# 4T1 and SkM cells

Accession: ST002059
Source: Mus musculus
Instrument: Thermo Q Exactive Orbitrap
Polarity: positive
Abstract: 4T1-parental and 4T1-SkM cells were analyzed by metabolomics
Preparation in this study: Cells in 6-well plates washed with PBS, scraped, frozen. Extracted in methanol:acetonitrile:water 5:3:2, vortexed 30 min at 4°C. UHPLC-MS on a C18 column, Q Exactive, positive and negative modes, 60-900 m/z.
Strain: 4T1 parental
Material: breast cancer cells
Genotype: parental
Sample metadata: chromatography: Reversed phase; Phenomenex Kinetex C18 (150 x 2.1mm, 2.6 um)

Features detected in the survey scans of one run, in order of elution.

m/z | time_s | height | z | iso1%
133.063 | 114 | 3.1e4 | - | -
544.339 | 114 | 2.2e5 | 1 | 31
280.211 | 114 | 1.5e5 | - | -
257.136 | 114 | 1.4e5 | - | -
252.216 | 114 | 1.2e5 | - | -
90.977 | 114 | 8.5e4 | - | -
106.086 | 114 | 7.8e4 | - | -
235.154 | 114 | 7.3e4 | - | -
106.046 | 114 | 5.5e4 | - | -
341.159 | 114 | 5.4e4 | - | -
227.128 | 114 | 4.9e4 | - | -
302.232 | 114 | 4.8e4 | - | -
89.068 | 114 | 4.3e4 | - | -
390.285 | 114 | 4.0e4 | - | -
180.159 | 114 | 3.6e4 | - | -
244.154 | 114 | 3.4e4 | - | -
326.196 | 114 | 2.8e4 | - | -
207.159 | 114 | 1.0e5 | - | -
272.185 | 114 | 7.2e4 | - | -
242.175 | 114 | 6.7e4 | - | -
186.222 | 114 | 5.9e4 | - | -
171.138 | 114 | 3.7e4 | - | -
297.242 | 114 | 3.0e4 | - | -
376.232 | 114 | 2.8e4 | - | -
193.122 | 114 | 2.6e4 | - | -
246.206 | 114 | 2.6e4 | - | -
149.060 | 115 | 4.0e5 | - | -
233.078 | 115 | 3.5e5 | - | -
211.169 | 115 | 4.7e4 | - | -
153.127 | 115 | 3.6e4 | - | -
269.174 | 115 | 2.4e4 | - | -
237.148 | 115 | 2.1e4 | - | -
140.011 | 115 | 2.5e5 | - | -
318.300 | 115 | 2.4e5 | 1 | 23
211.096 | 115 | 1.3e5 | - | -
155.047 | 115 | 9.0e4 | - | -
254.247 | 115 | 3.8e4 | - | -
330.336 | 115 | 3.6e4 | - | -
524.297 | 115 | 3.6e4 | - | -
268.263 | 115 | 3.0e4 | - | -
216.141 | 115 | 2.9e4 | - | -
209.117 | 115 | 2.5e4 | - | -
239.127 | 115 | 2.5e4 | - | -
167.576 | 115 | 2.5e4 | - | -
281.247 | 115 | 2.2e4 | - | -
402.248 | 115 | 2.1e4 | - | -
258.279 | 115 | 3.1e5 | 1 | 18
315.228 | 115 | 2.6e5 | - | -
81.045 | 115 | 2.3e5 | - | -
216.196 | 115 | 1.9e5 | - | -
320.243 | 115 | 1.6e5 | - | -
298.199 | 115 | 1.4e5 | - | -
85.067 | 115 | 1.2e5 | - | -
150.113 | 115 | 9.6e4 | - | -
130.123 | 115 | 9.4e4 | - | -
522.355 | 115 | 7.8e4 | - | -
129.127 | 115 | 6.7e4 | - | -
300.289 | 115 | 6.0e4 | - | -
524.370 | 115 | 5.9e4 | - | -
286.201 | 115 | 5.4e4 | - | -
187.134 | 115 | 4.8e4 | - | -
132.056 | 115 | 4.4e4 | - | -
83.043 | 115 | 4.1e4 | - | -
392.300 | 115 | 4.1e4 | - | -
83.076 | 115 | 4.0e4 | - | -
262.201 | 115 | 3.2e4 | - | -
300.217 | 115 | 3.1e4 | - | -
241.143 | 115 | 3.1e4 | - | -
344.316 | 115 | 3.0e4 | - | -
225.148 | 115 | 2.8e4 | - | -
173.117 | 115 | 2.8e4 | - | -
601.334 | 115 | 2.5e4 | - | -
284.331 | 115 | 2.4e4 | - | -
105.070 | 115 | 2.1e4 | - | -
165.127 | 115 | 2.1e4 | - | -
137.132 | 115 | 2.1e4 | - | -
358.295 | 115 | 2.0e4 | - | -
480.308 | 115 | 2.0e4 | - | -
200.164 | 116 | 3.0e5 | - | -
318.227 | 116 | 1.3e5 | - | -
245.222 | 116 | 1.3e5 | - | -
390.357 | 116 | 1.1e5 | 1 | 24
450.269 | 116 | 9.0e4 | - | -
415.232 | 116 | 7.5e4 | - | -
179.064 | 116 | 5.9e4 | - | -
374.290 | 116 | 4.6e4 | - | -
123.117 | 116 | 4.1e4 | - | -
364.269 | 116 | 4.0e4 | - | -
117.138 | 116 | 3.1e4 | - | -
362.217 | 116 | 3.1e4 | - | -
386.253 | 116 | 2.8e4 | - | -
362.253 | 116 | 2.7e4 | - | -
284.185 | 116 | 2.5e4 | - | -
311.221 | 116 | 2.5e4 | - | -
332.331 | 116 | 2.1e4 | - | -
282.279 | 116 | 2.0e4 | - | -
337.237 | 116 | 2.1e5 | - | -
152.016 | 116 | 1.6e5 | - | -
198.185 | 116 | 9.7e4 | - | -
390.248 | 116 | 9.7e4 | - | -
301.216 | 116 | 7.3e4 | - | -
214.122 | 116 | 6.7e4 | - | -
542.352 | 116 | 6.0e4 | - | -
731.606 | 116 | 5.3e4 | - | -
372.274 | 116 | 5.2e4 | - | -
377.230 | 116 | 4.6e4 | - | -
348.274 | 116 | 4.0e4 | - | -
327.180 | 116 | 3.7e4 | - | -
368.425 | 116 | 2.9e4 | - | -
83.035 | 116 | 2.5e4 | - | -
811.666 | 116 | 2.2e4 | - | -
289.248 | 116 | 1.8e5 | - | -
266.172 | 116 | 1.7e5 | - | -
394.316 | 116 | 6.8e4 | - | -
241.180 | 116 | 1.8e4 | - | -
112.520 | 117 | 9.2e4 | - | -
162.907 | 117 | 6.4e4 | - | -
520.339 | 117 | 5.6e4 | - | -
213.112 | 117 | 3.8e4 | - | -
502.292 | 117 | 2.9e4 | - | -
332.279 | 117 | 2.2e4 | - | -
335.221 | 117 | 3.4e5 | 1 | 26
317.211 | 117 | 1.8e5 | 1 | 27
431.206 | 117 | 7.1e4 | - | -
288.253 | 117 | 5.5e4 | - | -
312.251 | 117 | 5.0e4 | - | -
255.231 | 117 | 2.0e4 | - | -
132.065 | 117 | 1.8e4 | - | -
495.327 | 117 | 1.7e4 | - | -
445.185 | 117 | 1.5e4 | - | -
334.295 | 117 | 3.0e5 | 1 | 18
315.177 | 117 | 8.2e4 | - | -
293.195 | 117 | 6.5e4 | - | -
310.222 | 117 | 4.8e4 | - | -
260.222 | 117 | 4.4e4 | - | -
334.222 | 117 | 3.8e4 | - | -
185.154 | 117 | 2.4e4 | - | -
129.091 | 117 | 2.3e4 | - | -
82.998 | 117 | 2.2e4 | - | -
453.188 | 117 | 2.2e4 | - | -
141.127 | 117 | 1.9e4 | - | -
239.164 | 117 | 1.8e4 | - | -
83.087 | 117 | 1.7e4 | - | -
268.224 | 117 | 1.7e4 | - | -
143.107 | 117 | 1.6e4 | - | -
744.589 | 117 | 1.5e4 | - | -
158.190 | 118 | 2.4e5 | 1 | 10
448.232 | 118 | 5.8e4 | - | -
338.253 | 118 | 5.4e4 | - | -
184.206 | 118 | 4.0e4 | - | -
746.604 | 118 | 3.3e4 | - | -
155.143 | 118 | 3.1e4 | - | -
327.271 | 118 | 2.5e4 | - | -
732.608 | 118 | 2.0e4 | - | -
570.355 | 118 | 1.6e4 | - | -
526.313 | 118 | 1.4e4 | - | -
786.601 | 118 | 1.3e5 | 1 | 51
734.569 | 118 | 1.2e5 | 1 | 38
370.258 | 118 | 1.2e5 | 1 | 22
813.684 | 118 | 6.2e4 | 1 | 50
761.588 | 118 | 6.2e4 | - | -
476.263 | 118 | 6.0e4 | 1 | 39
398.290 | 118 | 5.6e4 | - | -
375.214 | 118 | 4.1e4 | - | -
357.245 | 118 | 2.5e4 | - | -
344.243 | 118 | 2.5e4 | - | -
356.278 | 118 | 2.4e4 | - | -
221.994 | 118 | 1.9e4 | - | -
360.238 | 118 | 1.8e4 | - | -
255.195 | 118 | 1.2e4 | - | -
276.217 | 118 | 1.5e5 | - | -
244.227 | 118 | 6.3e4 | - | -
83.040 | 118 | 3.4e4 | - | -
343.266 | 118 | 3.4e4 | - | -
271.226 | 118 | 1.5e4 | - | -
253.179 | 118 | 1.4e4 | - | -
226.216 | 118 | 1.2e4 | - | -
214.180 | 119 | 2.1e5 | - | -
423.288 | 119 | 8.6e4 | - | -
151.112 | 119 | 7.6e4 | - | -
169.122 | 119 | 6.2e4 | - | -
133.101 | 119 | 6.0e4 | - | -
320.243 | 119 | 5.8e4 | - | -
474.269 | 119 | 5.0e4 | - | -
191.104 | 119 | 3.7e4 | - | -
83.083 | 119 | 2.1e4 | - | -
316.284 | 119 | 1.4e4 | - | -
446.238 | 119 | 1.1e4 | - | -
808.582 | 119 | 1.1e4 | - | -
107.060 | 119 | 1.1e4 | - | -
144.138 | 119 | 1.6e5 | - | -
760.585 | 119 | 1.2e5 | - | -
227.164 | 119 | 9.2e4 | - | -
259.238 | 119 | 4.9e4 | - | -
317.196 | 119 | 4.7e4 | - | -
236.162 | 119 | 3.0e4 | - | -
83.035 | 119 | 2.6e4 | - | -
183.989 | 119 | 2.2e4 | - | -
267.185 | 119 | 1.8e4 | - | -
406.336 | 119 | 1.4e4 | - | -
237.184 | 119 | 1.1e4 | - | -
295.226 | 119 | 1.2e5 | - | -
258.206 | 119 | 4.7e4 | - | -
121.974 | 119 | 1.8e4 | - | -
322.186 | 120 | 4.2e5 | 1 | 13
299.110 | 120 | 1.5e5 | - | -
353.230 | 120 | 1.4e5 | - | -
277.128 | 120 | 1.3e5 | - | -
313.237 | 120 | 1.0e5 | 1 | 21
163.112 | 120 | 7.9e4 | - | -
376.305 | 120 | 6.9e4 | - | -
350.217 | 120 | 5.9e4 | - | -
399.237 | 120 | 3.7e4 | - | -
789.618 | 120 | 2.7e4 | - | -
157.050 | 120 | 2.2e4 | - | -
736.575 | 120 | 1.8e4 | - | -
230.175 | 120 | 1.6e4 | - | -
782.566 | 120 | 1.5e4 | - | -
446.217 | 120 | 1.3e4 | - | -
374.253 | 120 | 1.1e4 | - | -
271.190 | 120 | 1.0e4 | - | -
241.179 | 120 | 1.0e4 | - | -
720.589 | 120 | 9.8e3 | - | -
239.118 | 120 | 3.2e4 | - | -
418.279 | 120 | 1.2e4 | - | -
149.023 | 121 | 1.8e5 | - | -
223.096 | 121 | 9.8e4 | - | -
80.948 | 121 | 7.2e4 | - | -
190.050 | 121 | 4.1e4 | - | -
316.248 | 121 | 2.5e4 | - | -
199.169 | 121 | 2.4e4 | - | -
282.910 | 121 | 1.3e4 | - | -
150.091 | 121 | 1.1e4 | - | -
354.318 | 121 | 8.6e3 | - | -
100.039 | 121 | 6.2e3 | - | -
383.259 | 121 | 5.6e3 | - | -
136.022 | 121 | 5.7e4 | - | -
271.144 | 121 | 2.2e4 | - | -
346.248 | 121 | 1.7e4 | - | -
363.253 | 121 | 1.7e4 | - | -
205.159 | 121 | 1.2e4 | - | -
816.700 | 121 | 8.6e3 | - | -
747.608 | 121 | 8.4e3 | - | -
173.079 | 121 | 7.8e3 | - | -
216.923 | 121 | 7.3e3 | - | -
163.907 | 121 | 6.3e3 | - | -
342.300 | 121 | 5.8e3 | - | -
768.553 | 121 | 5.5e3 | - | -
330.263 | 121 | 5.0e3 | - | -
790.621 | 121 | 4.8e3 | - | -
261.109 | 121 | 1.6e5 | - | -
163.075 | 121 | 1.3e5 | - | -
239.127 | 121 | 9.0e4 | - | -
284.185 | 121 | 4.0e4 | - | -
429.190 | 121 | 3.1e4 | - | -
223.169 | 121 | 2.7e4 | - | -
269.201 | 121 | 2.6e4 | 1 | 31
447.201 | 121 | 2.0e4 | - | -
813.620 | 121 | 6.6e3 | - | -
838.630 | 121 | 5.7e3 | - | -
273.253 | 122 | 1.4e5 | 1 | 17
272.222 | 122 | 2.3e4 | - | -
83.035 | 122 | 7.7e3 | - | -
260.222 | 122 | 2.2e5 | 1 | 12
250.178 | 122 | 1.8e5 | 1 | 14
255.159 | 122 | 7.3e4 | - | -
211.169 | 122 | 4.9e4 | - | -
193.159 | 122 | 4.1e4 | - | -
300.217 | 122 | 2.9e4 | - | -
229.180 | 122 | 2.2e4 | - | -
175.148 | 122 | 2.0e4 | - | -
502.301 | 122 | 1.4e4 | - | -
344.269 | 122 | 6.7e3 | - | -
223.064 | 123 | 1.9e5 | - | -
387.180 | 123 | 1.4e5 | - | -
404.206 | 123 | 1.2e5 | - | -
304.248 | 123 | 9.7e4 | - | -
409.162 | 123 | 8.5e4 | - | -
202.180 | 123 | 3.4e4 | - | -
348.275 | 123 | 2.0e4 | - | -
546.354 | 123 | 5.6e3 | - | -
214.090 | 123 | 1.1e5 | - | -
297.133 | 123 | 6.2e4 | 1 | 13
177.164 | 123 | 3.5e4 | - | -
246.206 | 123 | 3.3e4 | - | -
353.230 | 123 | 3.2e4 | 1 | 22
195.174 | 123 | 2.9e4 | - | -
283.190 | 123 | 6.1e3 | - | -
331.248 | 124 | 7.4e4 | - | -
295.117 | 124 | 3.7e4 | - | -
313.237 | 124 | 1.7e4 | - | -
170.154 | 124 | 1.5e4 | - | -
413.196 | 124 | 6.0e3 | - | -
465.191 | 124 | 4.9e3 | - | -
119.085 | 124 | 4.2e5 | 1 | 1
531.274 | 124 | 2.8e5 | - | -
299.149 | 124 | 2.7e5 | 1 | 18
104.107 | 124 | 2.3e5 | - | -
135.080 | 124 | 2.2e5 | - | -
281.138 | 124 | 2.1e5 | - | -
851.397 | 124 | 1.4e5 | 1 | 50
165.076 | 124 | 8.3e4 | - | -
397.201 | 124 | 3.8e4 | - | -
418.220 | 124 | 2.7e4 | - | -
107.085 | 124 | 2.4e4 | - | -
147.065 | 124 | 1.5e4 | - | -
277.096 | 124 | 1.4e4 | - | -
129.055 | 124 | 1.3e4 | - | -
192.138 | 124 | 9.6e3 | - | -
91.054 | 124 | 9.4e3 | - | -
256.582 | 124 | 8.1e3 | - | -
276.597 | 124 | 6.8e3 | - | -
278.093 | 124 | 6.6e3 | - | -
279.122 | 124 | 5.4e3 | - | -
268.109 | 124 | 4.9e3 | - | -
556.139 | 124 | 4.1e3 | - | -
495.152 | 124 | 1.9e4 | 1 | 27
401.196 | 124 | 1.3e4 | - | -
383.243 | 124 | 7.8e3 | - | -
577.110 | 124 | 7.7e3 | - | -
274.201 | 124 | 6.4e3 | - | -
318.227 | 124 | 4.8e3 | - | -
323.183 | 124 | 4.8e3 | - | -
862.436 | 124 | 4.4e3 | - | -
477.268 | 124 | 2.9e3 | - | -
345.311 | 124 | 2.7e3 | - | -
431.206 | 125 | 5.8e4 | - | -
311.185 | 125 | 2.4e4 | - | -
448.233 | 125 | 1.8e4 | 1 | 26
225.196 | 125 | 1.7e4 | - | -
242.211 | 125 | 6.2e3 | - | -
383.259 | 125 | 3.6e3 | - | -
129.139 | 125 | 2.4e3 | - | -
253.216 | 125 | 1.9e3 | - | -
411.180 | 125 | 3.8e3 | - | -
330.227 | 125 | 3.1e3 | - | -
281.138 | 126 | 2.6e5 | 1 | 15
417.217 | 126 | 2.4e5 | - | -
851.397 | 126 | 2.3e5 | 1 | 52
119.083 | 126 | 7.5e4 | - | -
488.300 | 126 | 5.9e4 | 1 | 32
867.370 | 126 | 5.4e4 | - | -
397.201 | 126 | 5.2e4 | - | -
295.117 | 126 | 3.5e4 | - | -
304.248 | 126 | 2.7e4 | - | -
518.311 | 126 | 2.6e4 | 1 | 27
132.081 | 126 | 2.0e4 | - | -
505.180 | 126 | 1.8e4 | - | -
211.169 | 126 | 1.6e4 | - | -
176.107 | 126 | 1.5e4 | - | -
869.375 | 126 | 1.5e4 | - | -
263.127 | 126 | 1.3e4 | - | -
171.138 | 126 | 1.3e4 | - | -
497.125 | 126 | 1.2e4 | - | -
299.183 | 126 | 1.2e4 | - | -
295.190 | 126 | 1.1e4 | - | -
854.406 | 126 | 8.8e3 | - | -
502.279 | 126 | 7.7e3 | - | -
85.028 | 126 | 5.1e3 | - | -
277.106 | 126 | 4.3e3 | - | -
237.185 | 126 | 3.4e3 | - | -
173.201 | 126 | 2.1e3 | - | -
127.112 | 126 | 1.8e3 | - | -
110.020 | 127 | 4.5e4 | - | -
271.188 | 127 | 1.3e4 | - | -
249.206 | 127 | 1.2e4 | - | -
474.248 | 127 | 1.1e4 | - | -
255.195 | 127 | 6.9e3 | - | -
172.170 | 127 | 2.2e5 | 1 | 10
443.206 | 128 | 6.1e3 | - | -
305.172 | 128 | 4.7e3 | - | -
209.190 | 128 | 4.0e3 | - | -
104.024 | 128 | 3.9e3 | - | -
153.127 | 128 | 2.8e3 | - | -
346.259 | 128 | 2.7e3 | - | -
109.101 | 128 | 2.2e3 | - | -
838.631 | 128 | 2.0e3 | - | -
477.180 | 129 | 6.9e4 | - | -
256.227 | 129 | 2.2e4 | - | -
239.201 | 129 | 2.2e3 | - | -
457.222 | 129 | 5.4e3 | - | -
329.268 | 129 | 2.8e3 | - | -
344.299 | 129 | 2.4e3 | - | -
294.939 | 129 | 2.1e3 | - | -
808.581 | 129 | 2.0e3 | - | -
282.251 | 129 | 2.0e3 | - | -
87.092 | 129 | 1.9e3 | - | -
191.180 | 129 | 1.8e3 | - | -
144.081 | 129 | 1.6e3 | - | -
307.188 | 130 | 3.9e4 | - | -
223.064 | 130 | 2.5e4 | - | -
302.232 | 130 | 2.3e4 | - | -
337.105 | 130 | 1.6e4 | - | -
285.206 | 130 | 1.3e4 | - | -
263.200 | 130 | 1.0e4 | - | -
233.111 | 130 | 9.4e3 | - | -
323.162 | 130 | 7.5e3 | - | -
330.264 | 130 | 7.4e3 | - | -
502.279 | 130 | 6.1e3 | - | -
351.214 | 130 | 5.0e3 | - | -
